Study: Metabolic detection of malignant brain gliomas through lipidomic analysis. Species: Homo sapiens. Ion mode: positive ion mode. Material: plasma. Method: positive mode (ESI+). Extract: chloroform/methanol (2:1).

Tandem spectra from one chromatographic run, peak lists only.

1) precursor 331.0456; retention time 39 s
56.9656 45
178.0534 32
199.0757 21
225.0549 55
243.0654 48
269.0148 23
269.0447 29
287.0554 84
305.0660 27
331.0453 100

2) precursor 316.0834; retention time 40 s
80.9486 86
82.9457 60
154.9696 13
164.9303 100
186.9121 9
198.8628 8
222.8891 11
244.8704 18
280.9625 6
316.0842 11

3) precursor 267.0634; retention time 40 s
80.9486 100
82.9456 52
90.9772 6
116.1438 7
146.0811 7
159.0207 5
164.9305 12
213.0319 5
231.0417 4
249.0522 20

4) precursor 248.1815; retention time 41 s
126.1281 17
127.1248 13
128.1349 17
129.1317 25
130.0634 1
130.1416 29
131.1384 27
132.0696 1
230.1703 1
248.1810 100

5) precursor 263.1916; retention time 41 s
80.9486 4
87.0559 4
127.1251 21
129.1317 55
130.1417 36
131.1384 55
142.9481 15
164.9302 100
245.1810 17
263.1917 70

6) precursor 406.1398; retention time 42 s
80.9486 92
82.9456 100
96.9224 56
135.0031 11
164.9305 44
210.8697 12
244.8707 9
291.0451 15
292.1446 7
349.1840 15

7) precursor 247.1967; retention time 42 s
80.9486 100
126.1281 32
127.1248 11
128.1348 30
129.1315 19
130.1416 37
131.1384 22
206.8757 3
247.1976 45

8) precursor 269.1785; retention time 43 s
80.9486 100
82.9456 54
115.0217 5
208.8728 10
269.1796 7

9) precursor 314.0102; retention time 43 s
62.9827 18
80.9486 68
82.9456 68
135.9805 26
136.9647 86
137.0038 10
182.0251 29
204.9908 10
296.0004 87
314.0107 100

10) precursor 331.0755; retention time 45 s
80.9486 8
82.9456 14
144.0636 2
147.0532 9
162.0767 2
164.9303 15
210.8696 2
273.0338 2
288.9813 5
331.0761 100

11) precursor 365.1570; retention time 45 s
59.0612 10
80.9486 98
82.9456 15
180.9909 10
181.0952 13
186.0739 6
198.8624 5
206.8757 10
306.0448 6
365.1572 100

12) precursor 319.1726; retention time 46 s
80.9486 29
82.9456 42
90.9774 5
135.0031 21
164.9303 12
210.8698 7
258.1305 8
259.1148 13
279.0397 70
319.1737 100
